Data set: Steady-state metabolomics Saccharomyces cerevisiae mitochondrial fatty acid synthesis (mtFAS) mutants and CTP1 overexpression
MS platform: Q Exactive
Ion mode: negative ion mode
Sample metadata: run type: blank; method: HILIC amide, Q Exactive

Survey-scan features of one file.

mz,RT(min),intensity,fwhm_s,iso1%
109.041,6.35,1.0e7,2,-
171.068,6.35,8.7e6,2,-
134.036,6.35,8.0e6,2,-
147.068,6.35,7.6e6,2,-
213.090,6.35,7.0e6,2,-
133.052,6.35,6.7e6,2,-
198.079,6.35,5.6e6,2,-
91.030,6.35,5.2e6,2,8
237.089,6.35,4.8e6,2,10
225.090,6.35,4.5e6,2,-
148.052,6.35,4.5e6,2,-
136.052,6.35,4.1e6,2,-
184.063,6.35,3.8e6,2,-
107.025,6.35,3.7e6,3,-
159.031,6.35,3.7e6,2,-
143.037,6.35,3.6e6,2,-
150.068,6.35,3.5e6,2,-
275.011,6.35,3.5e6,5,9
93.010,6.35,5.7e6,4,-
120.021,6.35,4.5e6,2,-
95.917,6.35,7.9e6,2,-
112.986,6.36,1.4e7,1,-
248.960,6.36,4.9e6,1,-
410.205,6.36,3.6e6,2,24
153.992,6.37,1.1e7,2,-
106.041,6.37,3.9e8,2,-
83.025,6.37,1.7e7,6,-
157.052,6.37,1.3e7,11,-
120.057,6.37,1.3e7,1,-
133.052,6.37,7.9e6,12,-
122.036,6.37,5.6e6,12,-
131.037,6.38,2.1e7,6,-
118.041,6.38,1.4e7,9,-
184.063,6.38,3.7e6,10,-
107.037,6.38,2.5e7,5,6
145.052,6.38,2.3e7,9,-
107.045,6.38,1.8e7,9,-
121.052,6.38,1.7e7,9,-
213.090,6.38,7.6e6,9,-
163.063,6.38,7.3e6,10,-
191.058,6.38,3.8e6,10,12
225.090,6.40,4.8e6,9,-
93.010,6.42,4.3e6,6,-
106.044,6.42,1.8e7,2,-
153.992,6.45,2.7e7,1,-
174.983,6.45,5.8e6,1,-
115.921,6.45,5.8e6,1,-
112.986,6.46,8.7e6,2,-
83.025,6.48,1.6e7,3,-
90.010,6.48,8.8e6,2,-
92.026,6.48,6.2e6,12,-
146.036,6.48,5.0e6,6,7
175.063,6.48,3.9e6,12,-
153.992,6.48,2.9e7,1,5
132.057,6.48,1.6e7,12,7
110.036,6.48,1.5e7,4,-
109.041,6.48,1.4e7,12,6
171.068,6.48,1.2e7,11,-
159.068,6.48,9.6e6,11,-
147.068,6.48,8.0e6,12,-
186.079,6.48,7.6e6,10,-
148.052,6.48,7.5e6,12,8
174.983,6.48,6.1e6,1,-
115.921,6.48,5.7e6,2,-
194.974,6.48,5.6e6,1,-
144.057,6.48,5.5e6,12,-
124.052,6.48,4.9e6,12,-
107.025,6.48,3.9e6,12,-
200.094,6.48,3.6e6,11,-
161.084,6.48,3.6e6,11,-
210.079,6.48,3.5e6,11,-
130.041,6.49,2.0e7,12,-
116.026,6.49,6.8e6,12,-
89.015,6.49,4.8e6,3,6
183.068,6.49,3.5e6,11,-
91.030,6.49,8.1e6,12,7
105.046,6.49,5.4e6,11,8
120.057,6.50,1.7e7,8,-
110.036,6.50,1.3e7,3,4
136.052,6.50,5.3e6,12,-
150.068,6.50,4.8e6,12,9
173.083,6.50,4.2e6,12,9
146.073,6.50,3.9e6,12,-
95.917,6.52,4.0e6,1,-
153.992,6.53,1.9e7,1,4
120.057,6.53,1.4e7,3,-
115.921,6.53,4.4e6,1,-
174.983,6.53,4.3e6,2,-
83.025,6.53,1.1e7,2,-
275.011,6.54,1.3e7,1,10
194.974,6.54,1.1e7,1,6
115.921,6.61,5.4e6,21,-
410.205,6.75,6.1e6,22,-
219.992,6.78,3.9e6,21,-
106.041,6.91,6.8e6,1,-
194.974,6.92,4.6e6,2,7
275.011,6.93,3.8e6,2,-
95.917,6.94,4.1e6,3,-
106.041,6.95,2.1e8,3,-
109.041,6.95,1.3e7,4,-
83.025,6.95,1.0e7,3,-
153.992,6.95,1.7e7,1,-
131.037,6.95,8.0e6,6,-
115.921,6.95,6.8e6,1,-
174.983,6.95,3.6e6,1,-
153.992,6.98,1.1e7,1,-
115.921,6.99,4.1e6,1,-
106.041,7.01,1.9e8,2,-
153.992,7.02,2.4e7,1,-
115.921,7.02,9.7e6,1,-
174.982,7.02,4.6e6,1,-
194.974,7.02,4.1e6,5,-
111.000,7.02,3.7e6,2,-
100.934,7.02,3.6e6,1,-
110.036,7.02,8.7e6,9,-
83.025,7.04,1.0e7,3,-
106.041,7.05,1.7e8,3,-
131.037,7.07,9.7e6,6,-
83.025,7.07,1.2e7,2,-
115.921,7.08,5.0e6,1,-
131.037,7.11,1.1e7,2,-
153.992,7.11,1.3e7,1,5
115.921,7.11,3.7e6,1,-
153.992,7.16,2.1e7,1,-
115.921,7.16,7.4e6,1,-
174.983,7.16,3.9e6,1,-
111.000,7.16,3.7e6,1,-
109.041,7.17,1.6e7,10,-
91.030,7.17,8.4e6,32,-
144.057,7.17,6.4e6,32,9
105.046,7.17,5.6e6,25,-
150.068,7.17,5.5e6,29,10
183.068,7.17,4.4e6,22,-
162.068,7.17,3.8e6,28,-
189.078,7.17,3.6e6,29,-
106.041,7.18,3.3e8,3,-
90.010,7.18,6.0e6,3,-
153.992,7.19,2.1e7,1,-
115.921,7.19,7.7e6,1,-
174.983,7.19,4.7e6,2,-
106.041,7.20,3.2e8,1,-
153.992,7.20,2.7e7,1,-
120.057,7.20,1.7e7,16,-
148.052,7.20,7.6e6,35,-
115.921,7.20,7.3e6,1,-
194.974,7.20,4.8e6,1,-
111.000,7.20,4.4e6,2,-
275.011,7.20,4.3e6,2,-
123.057,7.20,3.8e6,25,-
153.992,7.23,1.4e7,1,-
112.986,7.23,7.7e6,1,-
115.921,7.23,4.6e6,1,-
95.917,7.24,5.5e6,3,-
120.057,7.26,1.9e7,7,-
132.057,7.26,1.8e7,17,-
153.992,7.26,1.8e7,1,-
109.041,7.26,1.6e7,11,5
110.036,7.26,1.4e7,4,5
147.068,7.26,1.0e7,17,-
112.986,7.26,8.5e6,1,-
115.921,7.26,6.1e6,1,-
124.052,7.26,5.0e6,15,-
146.073,7.26,4.7e6,19,-
173.083,7.26,4.7e6,19,13
161.084,7.26,4.3e6,4,-
96.057,7.26,3.9e6,21,-
156.057,7.26,3.6e6,13,-
136.052,7.26,6.0e6,35,8
106.041,7.29,3.8e8,3,-
132.057,7.29,1.6e7,13,-
116.929,7.29,9.0e6,4,-
115.921,7.31,4.1e6,1,-
106.041,7.33,4.0e8,3,-
153.992,7.34,1.8e7,1,-
112.986,7.34,8.7e6,4,-
182.989,7.34,3.8e6,2,-
200.094,7.35,4.3e6,10,-
155.037,7.35,4.0e6,2,-
106.041,7.38,4.9e8,2,-
92.026,7.40,8.2e6,28,-
194.974,7.41,3.6e6,4,-
106.041,7.44,5.9e8,4,-
110.036,7.44,8.7e6,8,-
153.992,7.44,1.9e7,4,-
210.079,7.45,5.2e6,17,-
131.041,7.45,4.1e6,1,-
107.045,7.45,2.5e7,17,4
134.036,7.45,1.5e7,13,-
159.068,7.45,1.2e7,22,-
133.052,7.45,1.1e7,23,-
163.063,7.45,8.5e6,20,-
191.058,7.45,5.7e6,15,-
187.063,7.45,4.4e6,17,-
107.038,7.45,4.4e6,17,-
202.074,7.45,4.2e6,7,-
146.056,7.45,3.6e6,10,-
119.025,7.45,3.5e6,15,-
112.986,7.47,6.2e6,1,-
149.047,7.47,3.5e6,17,-
83.025,7.47,2.7e7,15,-
